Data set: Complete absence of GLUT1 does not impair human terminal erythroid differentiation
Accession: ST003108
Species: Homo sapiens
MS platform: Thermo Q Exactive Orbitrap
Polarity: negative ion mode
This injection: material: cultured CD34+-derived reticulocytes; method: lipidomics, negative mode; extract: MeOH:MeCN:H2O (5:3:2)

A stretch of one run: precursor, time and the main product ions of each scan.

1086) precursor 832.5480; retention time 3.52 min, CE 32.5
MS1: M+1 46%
strong (>30%): 303.2321 281.2489
medium (5-30%): 168.0430 90.0934 258.8526 99.8618

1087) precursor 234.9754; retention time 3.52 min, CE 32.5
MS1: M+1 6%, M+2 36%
strong (>30%): 59.0124
weak (<5%): 207.9517 148.9378 131.9715

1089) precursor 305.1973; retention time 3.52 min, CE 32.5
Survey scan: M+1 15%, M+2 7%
strong (>30%): 219.0871 305.1975 289.1667
medium (5-30%): 141.0161 59.0122 213.8128 153.0551

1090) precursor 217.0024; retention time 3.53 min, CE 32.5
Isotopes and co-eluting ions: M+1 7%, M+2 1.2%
strong (>30%): 59.0123 174.9915
medium (5-30%): 217.0020 61.9870 92.0997
weak (<5%): 170.8862 132.9807

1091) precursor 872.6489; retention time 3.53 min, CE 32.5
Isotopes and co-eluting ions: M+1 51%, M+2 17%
strong (>30%): 61.9869
medium (5-30%): 78.9575 92.1020 168.0426 307.2633 92.0964 795.6365 450.8840 283.2656 281.2482 494.1481
weak (<5%): 70.0063 64.9742

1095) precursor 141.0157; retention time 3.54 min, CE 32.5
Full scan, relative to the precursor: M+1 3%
strong (>30%): 59.0123

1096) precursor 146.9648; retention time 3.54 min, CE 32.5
strong (>30%): 61.9869

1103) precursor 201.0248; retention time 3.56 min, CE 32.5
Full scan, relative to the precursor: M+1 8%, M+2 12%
strong (>30%): 59.0124
medium (5-30%): 201.0245 157.0345
weak (<5%): 159.0140

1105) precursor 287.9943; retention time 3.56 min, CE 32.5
strong (>30%): 59.0123
medium (5-30%): 227.9728 66.9351 203.9720
weak (<5%): 83.9649 79.0455

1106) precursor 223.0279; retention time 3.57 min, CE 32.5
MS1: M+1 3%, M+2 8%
strong (>30%): 223.0277
medium (5-30%): 92.1011 61.9867
weak (<5%): 74.9893 59.0123 149.0086 213.8772 53.9476

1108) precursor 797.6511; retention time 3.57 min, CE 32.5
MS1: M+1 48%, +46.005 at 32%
strong (>30%): 78.9575 168.0422 797.6525
medium (5-30%): 635.9916 442.7663 649.5156 91.8914 336.7646 63.9832

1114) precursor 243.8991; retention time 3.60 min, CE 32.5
strong (>30%): 61.9869 197.9057
medium (5-30%): 243.8993
weak (<5%): 115.9191 151.9129

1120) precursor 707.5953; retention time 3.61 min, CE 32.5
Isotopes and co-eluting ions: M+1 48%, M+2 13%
strong (>30%): 61.9869
weak (<5%): 233.8905 361.8309 190.1662 398.6993 99.0300

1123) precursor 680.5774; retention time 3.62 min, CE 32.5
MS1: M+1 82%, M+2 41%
strong (>30%): 59.0124 283.1174 167.0096 425.4832 152.9719 304.8015 134.8450

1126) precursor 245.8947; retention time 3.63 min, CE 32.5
strong (>30%): 61.9869
medium (5-30%): 199.9014 245.8947
weak (<5%): 92.0983 63.0158 99.0040

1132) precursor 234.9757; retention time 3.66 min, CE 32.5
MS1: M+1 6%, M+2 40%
strong (>30%): 59.0124
medium (5-30%): 207.9511
weak (<5%): 148.9379 131.9714

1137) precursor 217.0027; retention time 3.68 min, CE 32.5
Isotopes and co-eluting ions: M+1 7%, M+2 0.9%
strong (>30%): 59.0124 61.9869 174.9916
medium (5-30%): 170.8865 217.0027
weak (<5%): 132.9806

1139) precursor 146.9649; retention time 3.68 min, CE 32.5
strong (>30%): 61.9869

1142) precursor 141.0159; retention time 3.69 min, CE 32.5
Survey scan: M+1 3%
strong (>30%): 59.0123

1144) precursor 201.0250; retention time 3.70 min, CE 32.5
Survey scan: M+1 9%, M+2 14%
strong (>30%): 59.0124
medium (5-30%): 201.0247 157.0344 61.9868 92.0999
weak (<5%): 159.0138 87.0072 99.9244 92.1054

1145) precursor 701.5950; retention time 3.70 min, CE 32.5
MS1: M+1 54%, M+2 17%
strong (>30%): 59.0125 641.5781
medium (5-30%): 283.1109 625.5402 543.1769 459.7263 351.3712 143.8239 59.0796

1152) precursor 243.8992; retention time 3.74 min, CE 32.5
strong (>30%): 61.9869 197.9057
medium (5-30%): 243.8988
weak (<5%): 151.9125 115.9191 92.0999

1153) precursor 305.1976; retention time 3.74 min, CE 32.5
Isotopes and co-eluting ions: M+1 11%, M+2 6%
strong (>30%): 305.1964 219.0868 289.1659 59.0122
medium (5-30%): 123.8531 228.7494

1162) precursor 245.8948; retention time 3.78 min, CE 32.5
strong (>30%): 61.9869 199.9006
medium (5-30%): 245.8957
weak (<5%): 138.9964 96.0737 63.9911

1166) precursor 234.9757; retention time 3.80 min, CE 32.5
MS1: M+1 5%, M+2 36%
strong (>30%): 59.0124
weak (<5%): 207.9520 148.9389 190.9865 175.9612

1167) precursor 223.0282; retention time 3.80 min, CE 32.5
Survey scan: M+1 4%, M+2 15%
strong (>30%): 223.0281
medium (5-30%): 61.9869 59.0123 141.0150 79.0649
weak (<5%): 96.1351

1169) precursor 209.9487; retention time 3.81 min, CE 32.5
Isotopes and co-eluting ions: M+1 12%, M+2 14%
strong (>30%): 61.9869 209.9483

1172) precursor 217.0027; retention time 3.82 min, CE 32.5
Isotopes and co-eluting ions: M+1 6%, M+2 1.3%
strong (>30%): 59.0124 61.9868 174.9915 170.8866
medium (5-30%): 217.0023
weak (<5%): 132.9810 115.9199 148.9070

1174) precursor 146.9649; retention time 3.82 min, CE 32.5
strong (>30%): 61.9868

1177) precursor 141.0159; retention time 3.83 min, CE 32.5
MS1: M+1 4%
strong (>30%): 59.0124

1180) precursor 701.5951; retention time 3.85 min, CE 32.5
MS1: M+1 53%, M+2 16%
strong (>30%): 59.0123 641.5751 387.2757
medium (5-30%): 92.1012 225.9113 96.1041 124.8967

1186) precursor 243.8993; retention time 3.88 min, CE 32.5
strong (>30%): 61.9869
medium (5-30%): 197.9057 243.8993
weak (<5%): 115.9194 59.0123 151.9120

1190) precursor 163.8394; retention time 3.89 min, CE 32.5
strong (>30%): 163.8392
weak (<5%): 104.6853 82.4774 69.5903 64.2078 59.3064

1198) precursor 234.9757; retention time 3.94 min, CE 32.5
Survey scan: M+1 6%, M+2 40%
strong (>30%): 59.0123
medium (5-30%): 207.9515
weak (<5%): 148.9379 175.9614 131.9710

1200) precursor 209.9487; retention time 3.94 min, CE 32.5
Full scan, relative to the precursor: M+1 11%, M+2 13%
strong (>30%): 61.9869 209.9483

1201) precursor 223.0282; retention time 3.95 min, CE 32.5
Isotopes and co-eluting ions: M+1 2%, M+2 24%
strong (>30%): 223.0276
medium (5-30%): 61.9869 59.0123 70.9445 117.1184
weak (<5%): 81.0676

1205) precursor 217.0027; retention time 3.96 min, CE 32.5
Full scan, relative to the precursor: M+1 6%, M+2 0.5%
strong (>30%): 59.0124 61.9869 174.9915 170.8864
medium (5-30%): 217.0026
weak (<5%): 132.9797

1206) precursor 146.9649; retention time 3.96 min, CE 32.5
strong (>30%): 61.9869

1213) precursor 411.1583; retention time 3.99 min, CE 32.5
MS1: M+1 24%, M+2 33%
strong (>30%): 283.1160 182.0379 64.6894 61.7511 71.2010 64.8132

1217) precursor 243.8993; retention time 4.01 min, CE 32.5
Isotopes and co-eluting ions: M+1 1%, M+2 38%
strong (>30%): 61.9869 197.9055
medium (5-30%): 243.8988
weak (<5%): 115.9191 151.9131
